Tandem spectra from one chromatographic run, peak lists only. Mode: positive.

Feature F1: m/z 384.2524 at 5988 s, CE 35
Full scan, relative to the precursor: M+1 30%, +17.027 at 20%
strong (>30%): 283.1569
medium (5-30%): 134.9199 161.0889 187.0760 201.1642 217.1270 239.2362 285.1918 311.2610
weak (<5%): 313.2192

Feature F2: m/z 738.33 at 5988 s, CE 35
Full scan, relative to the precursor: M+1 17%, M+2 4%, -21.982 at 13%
strong (>30%): 379.2440 380.2751
medium (5-30%): 381.2874
weak (<5%): 382.2962 499.5618 728.8865

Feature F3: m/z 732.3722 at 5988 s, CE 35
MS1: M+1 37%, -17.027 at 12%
strong (>30%): 303.3735 504.4902 545.4498 611.9180 612.5472 613.1826 648.5031 673.5562 714.9357 715.6409

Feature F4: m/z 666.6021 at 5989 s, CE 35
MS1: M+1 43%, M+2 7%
strong (>30%): 649.4968 650.3510
medium (5-30%): 312.3376 363.2420 416.9457 451.3951 490.9197 495.7020 521.5583 621.6183

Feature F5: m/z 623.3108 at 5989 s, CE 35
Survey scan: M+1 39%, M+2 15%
strong (>30%): 538.2247
medium (5-30%): 251.2614 312.2831 364.1840 390.2668 453.1327 475.2220 510.3051 605.5466
weak (<5%): 563.2950

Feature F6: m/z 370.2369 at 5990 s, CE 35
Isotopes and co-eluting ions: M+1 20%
strong (>30%): 134.9925 257.2135 285.1567 287.2669
medium (5-30%): 160.9242 173.0148 174.9829 187.0022 248.1742 267.1562

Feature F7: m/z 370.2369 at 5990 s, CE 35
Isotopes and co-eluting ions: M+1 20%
strong (>30%): 135.0671 248.2472 285.1932 286.2218 287.2925
medium (5-30%): 161.0290 173.0639 175.0451 257.2037 288.1953

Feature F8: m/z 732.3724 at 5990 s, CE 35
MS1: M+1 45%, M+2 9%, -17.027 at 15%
strong (>30%): 455.2296 576.5611 583.2107 586.6057 597.3954 706.2753 714.2469 715.5303
medium (5-30%): 504.5924 519.6054

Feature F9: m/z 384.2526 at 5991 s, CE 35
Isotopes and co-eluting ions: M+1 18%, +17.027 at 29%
strong (>30%): 283.2188 311.2382
medium (5-30%): 135.0405 161.0656 175.0807 187.0394 189.2007 201.2166 217.0952
weak (<5%): 185.0289

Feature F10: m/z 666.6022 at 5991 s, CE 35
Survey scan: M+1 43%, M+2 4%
strong (>30%): 649.4753
medium (5-30%): 387.0270 429.2162 487.1410 491.2645 596.3741 621.4504 631.7189 639.4028 650.4648

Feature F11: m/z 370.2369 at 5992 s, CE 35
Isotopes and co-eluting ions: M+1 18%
strong (>30%): 135.0635 248.1912 257.1622 285.1569 287.2861
medium (5-30%): 161.0354 175.0493 187.1352 189.1066 267.0815

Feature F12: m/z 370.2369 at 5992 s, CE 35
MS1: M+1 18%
strong (>30%): 134.9112 175.1091 248.2300 285.1353 286.2592 287.2602
medium (5-30%): 111.9806 161.0273 257.2097 267.2067

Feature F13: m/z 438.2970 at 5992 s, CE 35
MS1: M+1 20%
strong (>30%): 420.3121
medium (5-30%): 284.2959
weak (<5%): 266.2945 395.0627 407.3091

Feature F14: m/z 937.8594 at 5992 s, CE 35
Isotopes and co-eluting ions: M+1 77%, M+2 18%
strong (>30%): 417.3027 431.1350 717.4296 919.4658
medium (5-30%): 415.2653 458.3840 656.1318 685.6822 738.1545 888.5397

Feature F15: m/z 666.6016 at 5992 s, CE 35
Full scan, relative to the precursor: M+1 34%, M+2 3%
strong (>30%): 389.4332 469.5726 491.3779 510.7212 520.3216 593.5036 600.1162 625.4351 639.7807 649.7107

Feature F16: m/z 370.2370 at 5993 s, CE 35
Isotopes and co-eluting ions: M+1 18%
strong (>30%): 134.9775 161.0481 248.2057 257.1888 285.2085 287.2020
medium (5-30%): 111.9992 175.0453 187.1410 267.1934

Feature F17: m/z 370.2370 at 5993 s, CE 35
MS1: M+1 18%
strong (>30%): 135.0529 160.9983 175.0111 248.2392 257.1470 285.2151 286.1888 287.1879
medium (5-30%): 173.0096 288.2569

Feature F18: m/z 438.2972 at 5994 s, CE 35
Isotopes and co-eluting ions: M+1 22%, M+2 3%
strong (>30%): 420.3476
medium (5-30%): 407.4202
weak (<5%): 266.2422 395.2247

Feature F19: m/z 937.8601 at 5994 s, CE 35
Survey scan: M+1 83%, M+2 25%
strong (>30%): 417.1018 431.0270 919.3705
medium (5-30%): 312.1302 609.7162 625.3845 629.4855 665.4692 685.5734 920.0809

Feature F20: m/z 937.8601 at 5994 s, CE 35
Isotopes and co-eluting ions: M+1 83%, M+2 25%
strong (>30%): 417.2504 418.2318 431.1019
medium (5-30%): 409.4963 416.4379 432.2869 433.3104 434.9869 893.9544 920.4496

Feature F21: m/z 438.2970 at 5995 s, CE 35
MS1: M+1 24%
strong (>30%): 420.3425
medium (5-30%): 284.3398
weak (<5%): 395.1201 407.3294

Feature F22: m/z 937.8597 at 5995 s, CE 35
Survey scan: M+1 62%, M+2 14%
strong (>30%): 417.2383 431.2231 766.6021 839.6951 919.6044
medium (5-30%): 435.1533 485.9880 685.4263 767.4871 921.9393

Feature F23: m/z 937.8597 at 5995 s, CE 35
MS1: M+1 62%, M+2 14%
strong (>30%): 417.1216 432.3727 920.6509
medium (5-30%): 360.9089 418.3411 431.3284 615.9611 662.7502 686.5851 699.7134

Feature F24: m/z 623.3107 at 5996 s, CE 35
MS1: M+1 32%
strong (>30%): 538.2658
medium (5-30%): 251.1745 312.3126 390.1517 425.2935 453.2357 475.2455 510.4642
weak (<5%): 364.3754 605.4543

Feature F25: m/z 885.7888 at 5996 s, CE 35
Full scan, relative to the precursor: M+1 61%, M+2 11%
strong (>30%): 373.3325 625.5762
medium (5-30%): 355.2649 371.4287 391.3435 626.3521 784.2654 799.7038 800.4494 867.7985

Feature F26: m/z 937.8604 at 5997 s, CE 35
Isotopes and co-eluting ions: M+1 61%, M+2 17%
strong (>30%): 417.1189 431.1702
medium (5-30%): 418.2334 432.3046 435.0252 449.1241 670.0366 686.4391 835.4737 920.5134

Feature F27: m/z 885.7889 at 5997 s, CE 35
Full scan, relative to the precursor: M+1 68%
strong (>30%): 373.3494 390.9365 625.2684 626.5419 784.1919 800.5131
medium (5-30%): 691.6052 692.6573 779.5290 867.8259

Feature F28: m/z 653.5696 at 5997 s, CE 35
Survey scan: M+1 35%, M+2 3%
strong (>30%): 383.3546 568.3421 635.5676
medium (5-30%): 333.2292 371.2502 389.3693 401.3423 407.0767 439.2595 599.5522

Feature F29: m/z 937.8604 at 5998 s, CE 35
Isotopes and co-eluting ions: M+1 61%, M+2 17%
strong (>30%): 418.3838 431.1308 432.3730 440.4264 598.5465
medium (5-30%): 248.7446 585.7000 869.5060 903.1574 921.9164

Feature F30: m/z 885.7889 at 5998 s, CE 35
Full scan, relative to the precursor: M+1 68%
strong (>30%): 371.1923 373.3281 374.1647 379.8121 625.2820 642.2166 817.9696 828.4874 859.9413 868.3454

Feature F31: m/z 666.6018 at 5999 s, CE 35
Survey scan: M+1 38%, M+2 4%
strong (>30%): 648.3557
medium (5-30%): 197.2346 380.3702 406.3766 504.1716 548.4466 562.4338 576.9653 599.1510 603.2631

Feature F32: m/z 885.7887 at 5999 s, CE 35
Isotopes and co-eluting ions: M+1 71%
strong (>30%): 373.2185 625.3780 800.6397 867.5576
medium (5-30%): 371.4025 374.3355 392.1260 626.5451 691.4945 799.2285

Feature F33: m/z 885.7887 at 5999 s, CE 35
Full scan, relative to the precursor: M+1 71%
strong (>30%): 373.3746 625.5672 626.4489 801.4290 830.8976
medium (5-30%): 371.4205 374.2333 375.1512 391.4727 684.1654

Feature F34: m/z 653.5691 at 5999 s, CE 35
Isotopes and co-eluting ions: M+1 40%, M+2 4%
strong (>30%): 383.2105 568.4267 635.6012
medium (5-30%): 323.3708 369.3047 371.3809 389.2734 439.5355 597.5342 599.3378

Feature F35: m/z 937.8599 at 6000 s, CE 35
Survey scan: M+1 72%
strong (>30%): 417.3256 418.1493 419.1304 431.4772 432.3072 609.6086 826.4317 921.8956
medium (5-30%): 433.2484 686.5771

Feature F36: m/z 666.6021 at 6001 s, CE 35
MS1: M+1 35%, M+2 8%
strong (>30%): 274.1011 485.4401 491.5198 505.3983 582.4213 648.6763
medium (5-30%): 313.1826 325.2299 392.3886 649.4403

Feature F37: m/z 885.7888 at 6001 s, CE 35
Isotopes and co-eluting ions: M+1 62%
strong (>30%): 373.3270 625.6013 626.6147
medium (5-30%): 391.1196 391.8207 642.6804 679.8013 680.7830 719.5242 801.5231

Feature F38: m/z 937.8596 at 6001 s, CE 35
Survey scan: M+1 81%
strong (>30%): 417.1970 418.2534 419.2513 431.1701 432.1949 686.9128 687.7968
medium (5-30%): 433.8962 436.0496 896.3693

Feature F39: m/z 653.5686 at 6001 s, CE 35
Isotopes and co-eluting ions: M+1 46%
strong (>30%): 383.3412 635.6483
medium (5-30%): 323.2975 329.2361 400.1564 401.3672 539.2201 568.3162 625.5118 637.4089

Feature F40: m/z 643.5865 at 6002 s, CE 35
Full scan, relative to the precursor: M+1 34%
strong (>30%): 334.3604 464.2968 626.7072 627.5765
medium (5-30%): 463.3704 535.5702 558.2932 559.2687 576.4121 595.2152

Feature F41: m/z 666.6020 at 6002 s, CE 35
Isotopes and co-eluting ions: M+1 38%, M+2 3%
strong (>30%): 491.4377 648.5713
medium (5-30%): 381.3449 436.4713 452.7325 453.3671 603.6479 617.3349 629.1891 630.8956

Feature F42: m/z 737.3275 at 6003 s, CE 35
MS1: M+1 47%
strong (>30%): 379.2071
weak (<5%): 380.2069 381.3368 543.4886

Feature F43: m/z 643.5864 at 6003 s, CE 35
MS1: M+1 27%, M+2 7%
strong (>30%): 334.1866 385.7150 464.4356 523.0551 559.7110 576.5095 626.2309 641.6782
medium (5-30%): 521.4847 592.3423

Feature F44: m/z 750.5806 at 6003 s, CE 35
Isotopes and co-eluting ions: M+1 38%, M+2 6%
strong (>30%): 467.2796 707.3380
medium (5-30%): 732.2733
weak (<5%): 245.0121 436.4877 449.5215 658.6276 676.0917

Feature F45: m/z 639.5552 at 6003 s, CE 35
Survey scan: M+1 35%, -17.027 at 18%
strong (>30%): 389.2573 407.0113 621.4026
medium (5-30%): 371.2222 387.2910 554.1155 568.2100 603.5999 611.7264 622.2451

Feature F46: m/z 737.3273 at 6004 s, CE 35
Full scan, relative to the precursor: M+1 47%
strong (>30%): 379.2299
medium (5-30%): 380.1890
weak (<5%): 543.4233

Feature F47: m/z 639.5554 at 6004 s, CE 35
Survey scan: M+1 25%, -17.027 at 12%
strong (>30%): 389.2008 406.7808 621.4501
medium (5-30%): 203.2111 369.4186 387.2880 432.1171 461.4410 611.5797 620.4398

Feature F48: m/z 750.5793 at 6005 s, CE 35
strong (>30%): 467.3611 707.4344
medium (5-30%): 284.3025 449.3466 706.6572 732.4874
weak (<5%): 390.3823 393.3950 609.6947 741.9304

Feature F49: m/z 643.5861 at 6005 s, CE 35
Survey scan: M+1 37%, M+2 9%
strong (>30%): 334.1715 390.4010 391.4771 464.4663 535.9420 550.3582 575.7050 576.5247 626.2968
medium (5-30%): 559.4139

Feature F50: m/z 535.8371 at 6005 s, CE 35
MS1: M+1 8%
strong (>30%): 364.3979 421.8741 517.4551 518.3459
medium (5-30%): 273.1087 286.1247 435.3250 436.3073 461.5150 504.2161

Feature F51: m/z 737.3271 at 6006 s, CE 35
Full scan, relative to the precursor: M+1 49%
strong (>30%): 379.1929
weak (<5%): 380.3624 381.2869 719.1018

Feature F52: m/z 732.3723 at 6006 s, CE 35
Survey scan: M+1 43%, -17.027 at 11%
strong (>30%): 503.3931 713.5963 714.5274
medium (5-30%): 574.6933 592.5252 594.1897 695.5484 696.4929 702.5439 715.6703

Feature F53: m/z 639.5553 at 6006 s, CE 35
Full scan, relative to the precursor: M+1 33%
strong (>30%): 389.3484 406.8757 621.6068
medium (5-30%): 369.3787 371.3676 386.8105 605.1432 611.5507 618.9177
weak (<5%): 579.7019

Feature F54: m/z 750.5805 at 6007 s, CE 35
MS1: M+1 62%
strong (>30%): 467.2284 707.3995
medium (5-30%): 732.4228
weak (<5%): 369.4170 393.4446 449.2549 665.4964 689.3483

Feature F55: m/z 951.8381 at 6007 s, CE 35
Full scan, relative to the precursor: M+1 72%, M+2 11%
strong (>30%): 935.8314
medium (5-30%): 697.7167 701.4526 875.9058 890.7516
weak (<5%): 446.8099 616.5251 800.6359 866.4101 908.4889

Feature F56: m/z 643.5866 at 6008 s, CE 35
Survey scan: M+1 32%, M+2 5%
strong (>30%): 463.3998 625.3860
medium (5-30%): 283.0229 346.9664 355.1165 464.3607 485.3115 569.8141 584.3834 626.4199

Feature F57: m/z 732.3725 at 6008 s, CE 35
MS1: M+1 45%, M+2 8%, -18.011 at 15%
strong (>30%): 713.5958 714.6479
medium (5-30%): 223.1426 444.7463 503.4506 559.5605 578.2665 653.5534 695.4756 697.8830

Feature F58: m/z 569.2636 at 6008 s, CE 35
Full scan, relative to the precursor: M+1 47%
strong (>30%): 484.1943
medium (5-30%): 371.2095 399.1724 440.3274 442.3455 456.3491 550.4673 551.3887
weak (<5%): 458.1747 466.2746

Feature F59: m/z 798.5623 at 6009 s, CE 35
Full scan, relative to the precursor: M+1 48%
strong (>30%): 780.5346
medium (5-30%): 459.0345 510.6819 545.2717 579.6492 601.3618 712.6774 713.4384 733.5258 752.4236

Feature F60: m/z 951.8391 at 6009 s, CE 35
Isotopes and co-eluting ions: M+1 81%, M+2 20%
strong (>30%): 933.5267 935.2046 935.9355
medium (5-30%): 501.5028 697.5277 701.2972 767.3143 821.9344 905.7682 907.7465

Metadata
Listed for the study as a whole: food metagenome, blank sample
MS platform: LTQ-FT (Thermo Fisher Scientific)
Sample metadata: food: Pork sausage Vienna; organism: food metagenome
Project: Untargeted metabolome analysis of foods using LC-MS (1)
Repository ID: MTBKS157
